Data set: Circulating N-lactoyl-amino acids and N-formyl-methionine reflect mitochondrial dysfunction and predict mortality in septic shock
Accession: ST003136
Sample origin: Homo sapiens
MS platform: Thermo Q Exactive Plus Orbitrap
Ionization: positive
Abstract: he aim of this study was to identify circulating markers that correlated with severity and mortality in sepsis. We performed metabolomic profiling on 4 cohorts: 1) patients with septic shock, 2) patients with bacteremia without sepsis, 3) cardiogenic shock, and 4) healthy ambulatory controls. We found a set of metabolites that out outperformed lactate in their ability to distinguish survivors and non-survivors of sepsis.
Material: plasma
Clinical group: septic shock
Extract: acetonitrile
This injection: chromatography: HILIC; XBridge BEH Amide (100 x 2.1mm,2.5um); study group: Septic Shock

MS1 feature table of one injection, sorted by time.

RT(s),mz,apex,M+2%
340,143.082,9.9e4,-
341,355.012,5.7e5,-
341,118.086,4.5e5,-
341,241.155,4.2e5,-
341,124.087,2.7e5,-
341,145.050,2.2e5,-
341,199.001,1.3e5,-
342,144.102,7.9e5,-
342,220.941,5.0e5,-
343,255.033,1.5e6,-
343,125.021,1.3e6,-
343,146.926,1.1e6,-
343,266.923,1.0e6,-
343,122.964,7.2e5,-
343,98.058,6.3e5,-
343,274.910,6.2e5,-
343,192.074,5.9e5,-
343,154.059,4.4e5,-
343,339.038,2.8e5,-
344,225.157,1.5e6,-
344,389.973,1.3e6,-
344,137.029,1.2e6,-
344,134.019,1.2e6,-
344,244.006,1.2e6,-
344,165.100,1.1e6,-
344,257.143,1.0e6,-
344,282.071,8.6e5,-
344,78.046,8.5e5,-
344,546.955,8.3e5,-
344,246.033,7.8e5,-
344,76.039,7.5e5,-
344,288.079,6.7e5,-
344,299.984,5.5e5,-
344,430.104,5.0e5,-
344,370.083,4.5e5,-
344,291.128,4.3e5,-
344,137.984,4.1e5,-
344,800.951,3.6e5,-
344,135.003,3.1e5,-
344,810.916,3.0e5,-
344,599.937,2.2e5,-
346,612.021,1.4e6,-
346,309.977,1.4e6,-
346,614.028,1.3e6,-
346,553.980,1.0e6,-
346,391.980,1.0e6,-
346,694.987,1.0e6,-
346,694.024,9.9e5,-
346,575.977,9.4e5,-
346,696.031,8.7e5,-
346,473.983,7.7e5,-
346,471.976,7.5e5,-
346,534.975,7.3e5,-
346,555.986,7.1e5,-
346,635.982,6.6e5,-
346,534.493,5.7e5,-
346,298.026,5.3e5,-
346,301.035,5.2e5,-
346,657.979,4.8e5,-
346,587.957,4.5e5,-
346,776.027,4.4e5,-
346,587.476,4.3e5,-
346,858.992,4.2e5,-
346,410.039,3.5e5,-
346,492.041,3.5e5,-
346,244.954,3.4e5,-
346,452.085,3.3e5,-
346,439.160,2.9e5,-
346,128.947,2.6e5,-
347,535.497,6.3e5,-
347,860.037,3.3e5,-
347,658.502,2.6e5,-
347,745.624,2.3e5,-
348,268.979,1.5e6,-
348,855.001,1.3e6,-
348,896.003,1.2e6,-
348,75.444,1.1e6,-
348,638.012,1.1e6,-
348,350.984,9.6e5,-
348,826.482,9.3e5,-
348,432.981,8.5e5,-
348,418.989,8.2e5,-
348,698.981,7.6e5,-
348,710.961,6.8e5,-
348,884.022,6.5e5,-
348,776.990,6.2e5,-
348,500.992,6.2e5,-
348,616.978,6.1e5,-
348,172.980,5.9e5,-
348,628.958,5.4e5,-
348,833.966,5.4e5,-
348,582.995,5.2e5,-
348,704.980,5.1e5,-
348,751.962,4.8e5,-
348,514.968,4.7e5,-
348,251.983,4.2e5,-
348,882.954,4.0e5,-
348,156.042,3.8e5,-
348,554.999,3.7e5,-
348,357.157,3.7e5,-
348,786.985,3.3e5,-
348,518.015,3.2e5,-
348,763.943,3.2e5,-
348,444.985,3.0e5,-
348,106.972,1.7e5,-
349,691.496,1.4e6,-
349,867.984,1.3e6,-
349,907.983,1.3e6,-
349,720.016,1.3e6,-
349,732.497,9.8e5,-
349,773.499,8.9e5,-
349,802.020,8.9e5,-
349,937.004,8.5e5,-
349,669.960,8.3e5,-
349,814.501,8.2e5,-
349,268.850,7.6e5,-
349,336.986,7.6e5,-
349,84.556,5.9e5,-
349,679.515,5.8e5,-
349,792.964,5.7e5,-
349,855.503,5.6e5,-
349,867.483,5.5e5,-
349,78.107,5.4e5,-
349,761.518,4.9e5,-
349,739.983,4.8e5,-
349,920.464,4.7e5,-
349,505.954,4.7e5,-
349,966.023,3.9e5,-
349,93.667,3.5e5,-
349,436.012,3.5e5,-
349,940.996,3.2e5,-
349,87.749,2.6e5,-
350,703.476,1.2e6,-
350,785.479,7.8e5,-
350,960.964,6.2e5,-
350,908.484,5.2e5,-
350,896.503,5.0e5,-
350,838.462,4.8e5,-
350,978.005,4.7e5,-
350,186.981,4.2e5,-
350,640.938,4.0e5,-
350,558.937,2.9e5,-
351,268.971,5.5e5,-
351,415.142,4.9e5,-
351,349.113,4.8e5,-
351,937.504,4.3e5,-
351,497.146,3.9e5,-
351,269.035,2.8e5,-
352,87.977,7.7e5,-
352,105.029,7.2e5,-
352,734.018,6.9e5,-
352,269.149,5.6e5,-
352,648.978,3.6e5,-
352,187.012,3.0e5,-
352,360.946,1.6e5,-
354,570.012,1.4e6,-
354,529.010,1.4e6,-
354,605.100,1.3e6,-
354,847.064,1.3e6,-
354,359.091,1.3e6,-
354,523.098,1.2e6,-
354,207.014,1.2e6,-
354,540.991,1.2e6,-
354,581.993,1.1e6,-
354,652.015,1.1e6,-
354,789.022,1.0e6,-
354,377.028,1.0e6,-
354,499.989,9.8e5,-
354,459.031,9.6e5,-
354,687.103,8.7e5,-
354,622.996,8.6e5,-
354,693.017,8.5e5,-
354,128.949,7.8e5,-
354,663.996,7.6e5,-
354,871.026,7.6e5,-
354,552.972,7.4e5,-
354,253.015,7.1e5,-
354,511.971,6.9e5,-
354,603.036,6.8e5,-
354,371.020,6.5e5,-
354,488.009,6.5e5,-
354,675.975,6.1e5,-
354,593.973,5.7e5,-
354,634.975,5.7e5,-
354,541.033,5.5e5,-
354,745.999,4.9e5,-
354,101.071,4.6e5,-
354,757.979,4.5e5,-
354,564.952,4.0e5,-
354,352.145,3.9e5,-
354,400.989,3.8e5,-
354,839.981,3.4e5,-
354,187.080,3.2e5,-
354,289.017,3.1e5,-
354,722.037,3.0e5,-
354,535.027,2.7e5,-
354,745.656,1.6e5,-
355,716.977,2.9e5,-
355,458.988,2.8e5,-
356,364.047,1.1e6,-
356,255.986,2.5e5,-
356,880.984,2.4e5,-
356,269.987,2.0e5,-
357,282.044,1.4e6,-
357,128.949,8.6e5,-
357,528.053,6.0e5,-
357,610.056,5.9e5,-
357,110.071,5.7e5,-
357,304.026,5.4e5,-
357,645.041,5.4e5,-
357,446.050,5.0e5,-
357,337.981,3.9e5,-
358,314.020,1.5e6,-
358,481.036,1.1e6,-
358,399.033,1.1e6,-
358,109.060,1.0e6,-
358,232.017,8.5e5,-
358,340.991,7.4e5,-
358,257.009,6.4e5,-
358,106.050,6.3e5,-
358,563.039,6.1e5,-
358,396.023,6.1e5,-
358,422.994,5.7e5,-
358,478.026,4.6e5,-
358,560.029,3.3e5,-
358,104.978,3.1e5,-
358,263.137,3.0e5,-
358,212.972,2.8e5,-
359,259.028,1.2e6,-
359,104.957,9.2e5,-
359,241.155,6.2e5,-
359,505.037,4.8e5,-
359,333.956,3.4e5,-
359,642.032,3.2e5,-
359,364.992,3.0e5,-
360,341.031,1.4e6,-
360,133.061,1.1e6,-
360,296.066,8.2e5,-
360,105.003,6.8e5,-
360,109.026,6.2e5,-
360,423.034,5.5e5,-
360,587.040,5.4e5,-
360,187.024,3.7e5,-
360,446.995,3.3e5,-
360,833.901,2.0e5,-
362,187.005,1.5e6,-
362,128.959,1.0e6,-
362,414.109,7.1e5,-
362,844.880,2.8e5,-
362,278.944,2.6e5,-
362,973.947,2.6e5,-
362,128.962,1.9e5,-
363,533.909,7.9e5,-
363,261.046,7.5e5,-
363,239.014,6.0e5,-
363,239.064,4.8e5,-
363,522.430,3.4e5,-
363,318.901,2.7e5,-
363,686.935,2.6e5,-
363,272.957,2.4e5,-
363,944.425,2.3e5,-
363,721.876,2.3e5,-
363,252.953,2.0e5,-
364,574.911,1.0e6,-
364,438.916,8.6e5,-
364,90.977,6.0e5,-
364,873.901,5.1e5,-
364,378.921,4.0e5,-
364,106.972,3.3e5,-
364,996.906,3.1e5,-
364,520.945,2.7e5,-
365,170.092,1.5e6,-
365,148.060,1.3e6,-
365,296.009,1.1e6,-
365,586.891,8.6e5,-
365,214.056,7.8e5,-
365,520.920,7.1e5,-
365,253.999,6.4e5,-
365,378.012,5.8e5,-
365,439.925,5.5e5,-
365,294.939,5.5e5,-
365,251.952,4.8e5,-
365,296.060,4.5e5,-
365,564.909,4.3e5,-
365,331.111,3.9e5,-
365,400.903,3.5e5,-
365,460.016,3.3e5,-
365,712.083,2.1e5,-
365,340.882,2.0e5,-
365,105.014,1.3e5,-
366,159.077,1.2e6,-
366,750.897,1.0e6,-
366,738.917,9.8e5,-
366,274.911,8.9e5,-
366,697.915,8.9e5,-
366,466.076,7.9e5,-
366,548.079,7.3e5,-
366,504.888,6.3e5,-
366,630.083,5.6e5,-
366,709.895,5.2e5,-
366,378.062,5.0e5,-
366,545.889,4.9e5,-
366,422.885,4.9e5,-
366,356.913,4.7e5,-
366,463.887,3.3e5,-
366,774.858,3.3e5,-
366,296.918,3.2e5,-
366,803.880,3.1e5,-
366,897.863,2.0e5,-
366,104.921,1.8e5,-
367,832.900,1.0e6,-
367,542.927,4.9e5,-
367,451.906,3.8e5,-
367,482.906,3.8e5,-
367,926.884,3.8e5,-
367,633.954,3.6e5,-
367,639.873,2.9e5,-
367,481.915,2.8e5,-
367,762.877,2.8e5,-
367,346.121,2.4e5,-
367,575.412,2.2e5,-
367,156.042,1.6e5,-
369,104.997,1.5e6,-
369,128.958,1.3e6,-
369,492.907,1.1e6,-
369,592.452,9.9e5,-
369,656.913,9.8e5,-
369,615.912,9.7e5,-
369,187.007,7.9e5,-
369,779.918,7.9e5,-
369,914.903,6.6e5,-
369,602.922,6.3e5,-
369,460.924,6.0e5,-
369,128.960,5.6e5,-
369,686.436,5.5e5,-
369,627.893,5.3e5,-
369,810.917,5.0e5,-
369,955.904,4.8e5,-
369,415.959,3.3e5,-
369,967.885,3.0e5,-
369,534.411,2.5e5,-
370,820.920,8.5e5,-
370,809.942,6.6e5,-
370,105.000,5.7e5,-
370,791.899,4.8e5,-
370,684.925,4.6e5,-
370,268.966,4.5e5,-
370,868.958,4.4e5,-
370,269.027,4.1e5,-
370,481.931,4.1e5,-
370,885.881,3.3e5,-
370,680.874,2.5e5,-
370,554.943,2.4e5,-
370,269.035,2.2e5,-
370,128.963,2.2e5,-
370,751.899,1.8e5,-
371,767.938,1.5e6,-
371,878.962,1.2e6,-
371,786.954,8.8e5,-
371,698.416,3.5e5,-
371,780.421,2.9e5,-
371,870.938,2.7e5,-
371,410.905,2.0e5,-
372,128.950,1.1e6,-
372,78.107,6.3e5,-
372,855.502,6.2e5,-
372,943.925,6.1e5,-
372,432.981,6.1e5,-
372,645.435,5.6e5,-
372,706.933,4.5e5,-
372,624.930,4.3e5,-
372,351.030,4.0e5,-
372,788.935,2.9e5,-
372,990.486,2.4e5,-
372,253.974,2.0e5,-
373,849.940,1.5e6,-
373,662.475,1.3e6,-
373,855.000,1.3e6,-
373,270.977,1.3e6,-
373,633.454,1.2e6,-
373,638.012,1.2e6,-
373,744.478,1.1e6,-
373,518.966,1.0e6,-
373,727.437,9.0e5,-
373,802.018,8.9e5,-
373,902.923,8.7e5,-
373,756.459,8.7e5,-
373,646.912,7.5e5,-
373,867.482,7.3e5,-
373,884.021,7.0e5,-
373,797.459,6.8e5,-
373,728.915,5.5e5,-
373,84.555,5.3e5,-
373,978.005,5.1e5,-
373,187.081,4.5e5,-
373,891.443,4.5e5,-
373,679.515,4.4e5,-
373,481.429,4.3e5,-
373,87.218,4.3e5,-
373,903.425,3.8e5,-
